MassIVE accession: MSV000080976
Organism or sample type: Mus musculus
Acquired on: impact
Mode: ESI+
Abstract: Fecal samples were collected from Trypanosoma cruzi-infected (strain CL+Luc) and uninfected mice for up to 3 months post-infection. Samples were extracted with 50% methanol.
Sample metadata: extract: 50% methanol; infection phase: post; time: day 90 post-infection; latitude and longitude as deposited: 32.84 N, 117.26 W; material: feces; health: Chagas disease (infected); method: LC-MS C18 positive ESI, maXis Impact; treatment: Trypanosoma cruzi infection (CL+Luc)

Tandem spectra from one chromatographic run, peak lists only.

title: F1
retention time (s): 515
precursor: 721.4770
         m/z            I
    721.4736          999
    117.0984           59
    175.1393           51
    233.1798           44
    389.2533           43
    665.4043           40
    607.3698           27
    103.0460           25
     99.0876           24
    375.2019           23
    447.2999           23
    186.1308           21
    549.3312           21
    505.3330           21

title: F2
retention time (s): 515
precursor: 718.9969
         m/z            I
    175.1396          999
    117.0967          995
    103.0462          727
    715.4805          649
    233.1805          647
    491.2827          635
    186.1294          630
    157.1275          616
    433.2398          597
    447.2939          492
    505.3358          488
    389.2569          406
    115.0814          402
    331.2112          394

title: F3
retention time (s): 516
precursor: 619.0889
         m/z            I
    117.0968          999
    175.1387          712
    505.3341          707
    389.2544          551
    447.2955          474
     99.0865          410
    481.2669          398
    233.1799          372
    177.1195          360
    513.3135          337
    563.3755          337
    390.2641          323
    597.3448          318
    429.2794          316

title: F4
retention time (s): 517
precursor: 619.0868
         m/z            I
    117.0983          999
    447.2963          528
    389.2531          418
    313.2018          383
    175.1389          364
    505.3336          330
    563.3754          302
    484.2985          292
    133.0927          270
    144.0828          246
    481.2626          241
    597.3464          239
    390.2510          221
    157.1338          201

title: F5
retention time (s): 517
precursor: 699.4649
         m/z            I
    699.4613          999
    175.1399           42
    117.0975           37
    389.2510           34
    679.4283           32
    157.1298           30
    447.2568           29
    233.1785           25
    447.2943           24
    505.3041           23
    117.0617           23
     99.0871           22
    563.3374           20
    621.3934           20

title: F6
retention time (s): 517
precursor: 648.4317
         m/z            I
    648.4291          999
    612.4179          313
    645.0831          184
    612.9188          176
    645.4146          116
    613.4211          106
    117.0974          105
    233.1812           80
    644.7520           75
    389.2615           75
    645.7537           71
    646.4128           64
    175.1383           62
    645.4749           60

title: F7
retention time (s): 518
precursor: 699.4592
         m/z            I
    699.4619          999
    117.0975           48
    175.1387           45
    447.2616           33
    233.1784           30
    389.2514           29
    389.2188           28
    505.3369           28
    563.3434           27
    447.2943           25
    505.3101           24
    670.4547           24
    186.1292           24
    679.4269           23

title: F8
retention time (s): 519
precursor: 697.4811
         m/z            I
    117.0985          999
    175.1393          753
    117.0608          536
    389.2159          476
    670.4639          476
    670.9624          465
    389.2565          461
    563.3428          454
    505.3007          409
    115.0821          372
    233.1789          366
    157.1271          355
    505.3340          352
    621.3923          331

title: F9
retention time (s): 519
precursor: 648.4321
         m/z            I
    648.4268          999
    645.0801          703
    645.4191          587
    612.4193          308
    612.9238          273
    644.7494          210
    645.7588          181
    646.0860          134
    175.1402          127
    117.0970          122
    389.2581          101
    447.3006           76
    613.4180           71
    645.4805           70

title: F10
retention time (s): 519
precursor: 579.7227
         m/z            I
    577.0475          999
    576.7129          946
    577.3846          608
    117.0984          232
    577.7167          209
    389.2507          130
    505.3358          129
    371.2399          116
    447.2961          110
    157.1293          107
    421.2110           96
    175.1404           91
    537.2988           89
    133.0904           79

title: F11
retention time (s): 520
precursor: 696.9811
         m/z            I
    117.0976          999
    670.4590          884
    175.1392          819
    157.1271          603
    621.3857          568
    233.1777          530
    447.2590          498
    389.2148          489
    693.4680          456
    371.2423          421
    447.2980          410
    117.0610          409
    563.3411          407
    563.3801          369

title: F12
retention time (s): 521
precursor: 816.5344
         m/z            I
    816.5363          999
    117.0975          112
    186.1293           70
    175.1389           52
    739.4528           48
    797.4865           44
    391.1978           40
    623.3583           38
    681.4056           38
    449.2438           36
    389.2574           34
    157.1254           33
    447.2997           33
     99.0883           32

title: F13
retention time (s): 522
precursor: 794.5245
         m/z            I
    794.5211          999
    117.0981           93
    175.1389           68
    389.2570           44
    447.2947           43
    157.1292           40
    233.1815           37
    505.3332           35
    695.4172           32
     99.0882           28
    157.1095           27
    791.5038           25
    186.1315           25
    521.2976           25

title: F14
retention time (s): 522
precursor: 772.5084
         m/z            I
    772.5093          999
    117.0976           75
    175.1391           64
    389.2549           41
    651.3945           37
    103.0450           37
    447.2914           31
    233.1789           30
    186.1297           30
    505.3447           28
    157.1277           26
    767.4779           24
    313.2002           24
    709.4371           24

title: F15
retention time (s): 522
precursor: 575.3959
         m/z            I
    447.2940          999
    505.3373          763
    389.2555          748
    117.1007          616
    371.2414          589
     99.0883          551
    233.1793          516
    133.0910          483
    175.1409          474
    573.3651          448
    523.3145          416
    349.1867          395
    448.3018          371
    331.2082          362

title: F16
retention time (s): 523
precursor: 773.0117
         m/z            I
    773.0095          999
    117.0979          100
    175.1387           71
    389.2558           58
    447.2940           55
    157.1270           49
    233.1803           49
    767.4878           45
    709.4319           41
     99.0876           40
    477.2728           38
    535.3102           38
    186.1299           35
    651.3949           32

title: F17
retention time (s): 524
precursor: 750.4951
         m/z            I
    750.4956          999
    747.4882          124
    747.8201          119
    748.1547           89
    117.0980           56
    175.1390           50
    748.4832           43
    723.4525           38
    447.2975           36
    505.3352           36
     99.0882           33
    157.1091           29
    433.2447           28
    186.1290           26

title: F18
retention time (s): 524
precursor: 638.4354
         m/z            I
    117.0977          999
    133.0937          910
    389.2527          799
    635.4126          699
    636.0780          690
    505.3355          524
    447.2955          470
     87.0514          459
     99.0890          452
    157.1257          440
    636.4062          436
    595.3695          409
    115.0814          388
    177.1189          386

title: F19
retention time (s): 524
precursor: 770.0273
         m/z            I
    117.0984          999
    175.1393          774
    447.2955          622
    186.1284          515
    766.5127          510
    157.1272          417
    233.1774          385
    767.4777          381
    157.1140          370
    103.0470          367
    593.3503          353
    768.4732          330
    709.4423          318
    133.0907          286

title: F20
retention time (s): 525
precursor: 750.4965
         m/z            I
    750.4956          999
    747.8207          123
    747.4847          113
    748.1502           93
    748.4869           72
    117.0978           60
    175.1378           59
    375.1973           37
    723.4469           37
    491.2853           36
    233.1787           35
    157.1121           34
    447.2947           32
    665.4080           29

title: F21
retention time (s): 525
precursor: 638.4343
         m/z            I
    117.0976          999
    133.0917          687
    175.1389          687
    447.2943          678
    635.7415          586
    505.3336          570
    389.2566          495
     87.0522          433
    563.3857          433
    313.2061          425
    115.0813          422
    157.1281          359
     99.0873          350
    177.1184          315

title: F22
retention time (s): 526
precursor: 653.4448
         m/z            I
    117.0982          999
    175.1380          718
    447.2966          487
    389.2548          447
    233.1784          415
     87.0522          348
    563.3788          347
     89.0673          336
    505.3406          330
    133.0938          317
    641.3751          277
    564.3851          243
    506.3264          241
    448.2991          234

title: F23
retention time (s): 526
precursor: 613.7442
         m/z            I
    610.7343          999
    611.0685          944
    611.4029          660
    117.0984          294
    611.7389          267
    175.1377          239
    505.3344          168
    447.2917          167
    389.2546          156
    447.2596          149
     99.0883          136
    581.3233          122
    407.1927          107
    563.3762           96

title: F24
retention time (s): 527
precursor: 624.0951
         m/z            I
    622.0288          999
    117.0967          724
    447.2935          455
    389.2561          454
    175.1386          398
    621.4210          340
    505.3416          277
    491.3083          262
    620.7314          260
    563.3748          257
    313.2043          235
    115.0819          231
    621.7437          220
     89.0682          218

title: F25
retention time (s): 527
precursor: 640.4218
         m/z            I
    640.4221          999
    389.2563          150
    447.2952          121
    505.3354          117
    117.0974          117
    637.4366          103
    637.9378           87
    484.2993           81
    563.3795           79
    175.1396           68
    177.1172           64
    621.4177           61
    455.2771           60
    313.2030           54

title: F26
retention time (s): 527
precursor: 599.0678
         m/z            I
    596.3932          999
    596.0568          985
    596.7264          537
    389.2561          413
    117.0977          326
    597.0622          311
    447.2993          252
    505.3309          230
    175.1365          210
    563.3807          187
    597.3986          185
    363.1661          144
    313.2043          141
    115.0834          134

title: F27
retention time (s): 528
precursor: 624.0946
         m/z            I
    622.0296          999
    447.2932          562
    505.3369          518
    389.2538          440
    117.0984          440
    621.4203          355
    157.1281          326
    611.3595          308
    115.0823          297
    437.2388          290
    233.1806          277
    620.7361          270
    175.1386          259
    553.3223          255

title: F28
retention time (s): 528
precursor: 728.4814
         m/z            I
    728.4826          999
    117.0979           70
    505.3299           46
    175.1396           43
    389.2533           39
    447.2936           35
    233.1802           30
    447.2591           30
    563.3644           29
    679.4283           29
    621.3903           27
    157.1092           27
    389.2166           26
    157.1277           24

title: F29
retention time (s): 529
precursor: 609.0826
         m/z            I
    117.0986          999
    447.2968          643
    389.2542          565
    505.3395          550
    605.7231          458
    133.0941          434
    175.1376          431
    563.3798          402
    393.2148          388
     99.0876          362
    567.3338          355
    606.3978          335
    606.0648          278
    331.2111          271

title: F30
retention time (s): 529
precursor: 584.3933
         m/z            I
    582.3716          999
    581.7188          748
    582.8692          550
    299.1434          509
    581.3802          464
    582.0568          430
    447.2947          252
    117.0979          250
    389.2548          205
    175.1392          163
    461.2810          154
    319.1418          133
    313.2048          123
    432.2573          119

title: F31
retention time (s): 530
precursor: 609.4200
         m/z            I
    117.0977          999
    447.2981          647
    389.2512          598
    175.1384          589
    505.3373          527
    563.3757          470
    393.2121          448
    233.1816          442
    606.3964          405
    177.1181          366
    498.3133          308
    115.0822          285
     89.0662          264
    133.0921          263

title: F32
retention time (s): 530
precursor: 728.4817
         m/z            I
    728.4823          999
    117.0976           65
    175.1393           53
    233.1817           43
    186.1295           37
    679.4209           36
    389.2226           36
    389.2526           36
    157.1281           33
    505.3307           32
    447.2917           30
    621.3815           28
    447.2605           28
    115.0821           27

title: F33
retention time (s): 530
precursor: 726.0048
         m/z            I
    117.0979          999
    175.1383          858
    722.4952          511
    157.1282          502
    389.2220          502
    157.1104          499
    233.1797          486
    679.4277          434
    389.2517          404
    699.4761          390
    505.2997          389
    621.3929          384
    117.0616          381
    186.1292          364

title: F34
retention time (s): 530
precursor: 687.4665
         m/z            I
    117.0981          999
    629.7537          727
    175.1390          655
    133.0941          618
    685.2130          510
    177.1190          494
    685.4666          412
    684.4418          397
    681.4442          388
    505.3380          384
    621.4153          372
     99.0882          366
    233.1792          364
    629.4173          363

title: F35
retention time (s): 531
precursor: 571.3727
         m/z            I
    571.3668          999
    447.2979          176
    389.2554          140
    117.0965          101
    157.1264           68
    331.2093           63
    429.2813           55
    449.2384           52
    505.3406           51
    175.1398           51
    371.2446           49
     89.0678           47
    333.1535           47
    569.8652           45

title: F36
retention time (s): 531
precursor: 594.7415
         m/z            I
    389.2528          999
    447.2954          973
    117.0973          935
    175.1384          707
    505.3353          705
    592.1279          699
    331.2134          639
    349.1841          597
    407.2271          570
    592.3815          508
    563.3690          466
     87.0515          445
    371.2423          430
    233.1800          381

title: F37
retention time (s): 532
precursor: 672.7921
         m/z            I
    670.4573          999
    670.9598          737
    669.4520          162
    669.9489          141
    117.0968          109
    133.0927           99
    175.1380           82
    389.2494           59
    669.7709           57
    670.7027           48
    233.1798           48
    144.0816           44
     99.0873           37
    419.2677           37

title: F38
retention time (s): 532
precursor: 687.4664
         m/z            I
    117.0977          999
    505.3375          697
    175.1375          674
    629.7570          576
    177.1188          562
    133.0937          551
    685.4596          526
    684.4421          521
     89.0672          497
    389.2550          476
    685.7185          441
    115.0818          422
    684.9515          383
    144.0826          356

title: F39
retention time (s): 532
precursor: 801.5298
         m/z            I
    801.5303          999
    117.0966           63
    175.1383           54
    186.1305           45
    447.2947           44
    593.3517           43
    709.4346           43
    389.2542           43
    767.4765           33
    157.1107           32
     99.0875           31
    419.2297           29
    535.3072           29
    233.1772           28

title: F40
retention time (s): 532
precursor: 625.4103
         m/z            I
    625.4116          999
    622.0314          212
    505.3365          136
    447.2949          134
    389.2574          127
    117.0964          118
    108.0933          116
    175.1386           99
    331.1027           98
    115.0822           84
    233.1794           78
    623.0376           76
    623.4091           74
     99.0895           72

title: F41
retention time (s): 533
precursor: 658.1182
         m/z            I
    117.0987          999
    655.0995          707
    175.1388          654
    133.0920          556
     89.0660          541
    177.1173          420
    655.4247          412
     87.0524          397
    389.2504          376
    621.4196          346
    505.3328          343
    115.0835          331
    447.2910          331
    157.1294          325

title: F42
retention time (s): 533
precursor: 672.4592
         m/z            I
    670.4594          999
    669.4423          248
    669.9507          163
    133.0921          138
    117.0977          129
    447.2930           91
    669.7714           81
    670.7014           80
    157.1283           78
    175.1384           75
    505.3371           71
     87.0514           70
    177.1204           69
    144.0823           68

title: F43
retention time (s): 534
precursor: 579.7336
         m/z            I
    117.0973          999
    299.1425          985
    447.2983          948
    505.3323          770
    389.2530          748
    175.1393          719
    576.7142          666
    313.2032          635
    331.2147          618
    577.3602          550
     87.0524          547
    157.1277          505
    363.2036          500
    506.3413          426

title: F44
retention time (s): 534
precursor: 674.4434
         m/z            I
    674.4442          999
    670.9608          278
    671.4600          199
    117.0969          151
    175.1376          116
    505.3381          102
    447.2933           99
    133.0927           81
    389.2556           78
    563.3723           66
    641.3758           60
     99.0877           57
    157.1301           54
    419.2560           53

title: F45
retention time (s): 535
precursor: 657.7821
         m/z            I
    117.0980          999
    505.3356          609
    133.0920          450
    447.2952          438
    389.2514          435
    175.1391          392
    621.4203          335
    654.7567          334
    655.3987          318
    563.3776          307
    655.4373          294
    177.1185          281
     87.0515          271
    157.1299          260

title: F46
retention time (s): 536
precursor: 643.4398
         m/z            I
    117.0973          999
    175.1375          760
    640.4167          672
    389.2516          547
    640.0834          501
    505.3399          454
    133.0929          447
    447.2878          426
     89.0674          378
    177.1186          346
    640.7505          326
    563.3776          302
     87.0522          277
    115.0821          276

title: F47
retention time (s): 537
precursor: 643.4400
         m/z            I
    117.0978          999
    447.2953          897
    505.3335          787
    175.1394          748
    389.2513          635
    640.4215          602
    563.3785          532
    621.4224          437
    133.0932          425
    313.2029          380
     89.0672          375
     87.0519          371
    177.1185          365
    233.1779          352

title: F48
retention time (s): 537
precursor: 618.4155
         m/z            I
    615.4080          999
    615.7405          970
    616.0779          697
    616.4081          301
    447.2988          218
    389.2565          172
    505.3378          172
    117.0973          160
    175.1398          138
    616.7433          105
    363.1711           92
    115.0825           82
     89.0665           81
    421.2091           79

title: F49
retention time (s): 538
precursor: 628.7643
         m/z            I
    355.0734          999
    299.0666          661
    223.0691          597
    356.0737          534
    285.0139          516
    117.0976          418
    625.3913          311
    505.3336          295
    175.1382          291
    447.2939          286
    359.0325          284
    389.2541          284
    371.1037          255
    357.0728          246

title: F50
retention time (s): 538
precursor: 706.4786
         m/z            I
    706.4698          999
    133.0925          445
    175.1388          368
    703.4610          337
    117.0977          304
    703.7997          290
    177.1185          203
     99.0884          185
    157.1295          179
    704.1240          176
    670.4622          172
    648.7696          156
    695.4513          144
    670.9614          140

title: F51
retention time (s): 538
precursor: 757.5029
         m/z            I
    757.5023          999
    117.0977           88
    447.2961           86
    175.1382           69
    389.2544           65
    505.3351           56
    157.1288           53
    563.3765           53
    737.4843           48
    233.1793           48
    621.4202           40
    679.4535           39
    389.2178           38
    467.3109           38

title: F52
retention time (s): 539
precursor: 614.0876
         m/z            I
    611.3923          999
    611.8938          581
    133.0916          290
    117.0974          285
    389.2538          264
    612.3954          251
    447.2929          250
    611.0676          235
    355.0724          220
    175.1373          191
    610.7365          190
    581.3527          183
    563.3768          166
    177.1180          153

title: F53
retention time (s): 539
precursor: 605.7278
         m/z            I
    605.7283          999
    389.2538          223
    117.0976          205
    603.4105          196
    447.2942          165
    505.3309          164
     87.0524          123
    563.3710          110
    115.0822          108
    331.2119           99
    175.1387           84
    313.2018           71
    133.0923           66
    233.1771           66

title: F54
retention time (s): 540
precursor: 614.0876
         m/z            I
    611.3922          999
    611.8927          627
    447.2957          480
    117.0975          431
    389.2520          371
    175.1382          286
    563.3774          280
    505.3349          272
    133.0927          253
    612.4002          239
    611.0716          206
     89.0677          193
    331.2120          192
    581.3491          183

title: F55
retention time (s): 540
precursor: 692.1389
         m/z            I
    117.0978          999
    175.1389          857
    689.1161          686
    133.0919          575
    447.2939          567
    688.7861          498
    389.2511          423
    177.1181          422
    505.3296          408
     99.0878          396
     89.0675          371
    689.4547          328
    634.4280          325
    563.3745          301

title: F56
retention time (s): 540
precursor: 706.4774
         m/z            I
    706.4692          999
    133.0926          718
    117.0978          555
    175.1372          538
    177.1168          383
     89.0672          348
    703.7928          316
    233.1784          306
    157.1294          295
    505.3307          282
    649.4366          267
    703.4568          257
    649.1038          248
    447.2874          235

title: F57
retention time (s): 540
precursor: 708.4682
         m/z            I
    708.4659          999
    706.4650          301
    133.0933          130
    117.0978          109
    177.1174           78
    447.2939           73
    670.4586           65
    389.2554           62
    175.1383           61
    649.4407           58
    115.0830           57
    648.7649           52
    144.0840           52
     87.0511           51

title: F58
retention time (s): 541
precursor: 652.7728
         m/z            I
    649.7568          999
    649.4243          998
    117.0963          828
    650.0967          589
    447.2884          508
    133.0924          489
    389.2520          390
     87.0528          315
    563.3775          314
    649.1929          305
    175.1397          303
    389.2185          303
    103.0460          291
    233.1791          291

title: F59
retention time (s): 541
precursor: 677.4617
         m/z            I
    674.4417          999
    117.0978          772
    175.1379          752
    133.0929          711
    674.1060          695
    674.7782          564
    177.1180          448
    115.0828          431
     99.0879          396
    157.1276          394
    233.1787          382
     89.0662          373
    454.2910          316
    391.2319          313

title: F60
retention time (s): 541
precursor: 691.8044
         m/z            I
    117.0988          999
    175.1395          875
    688.7851          797
    133.0924          694
    389.2509          647
    505.3355          568
    115.0822          545
    689.1177          522
    177.1191          511
    689.4553          492
    447.2947          475
    157.1276          469
     99.0878          442
    233.1794          432
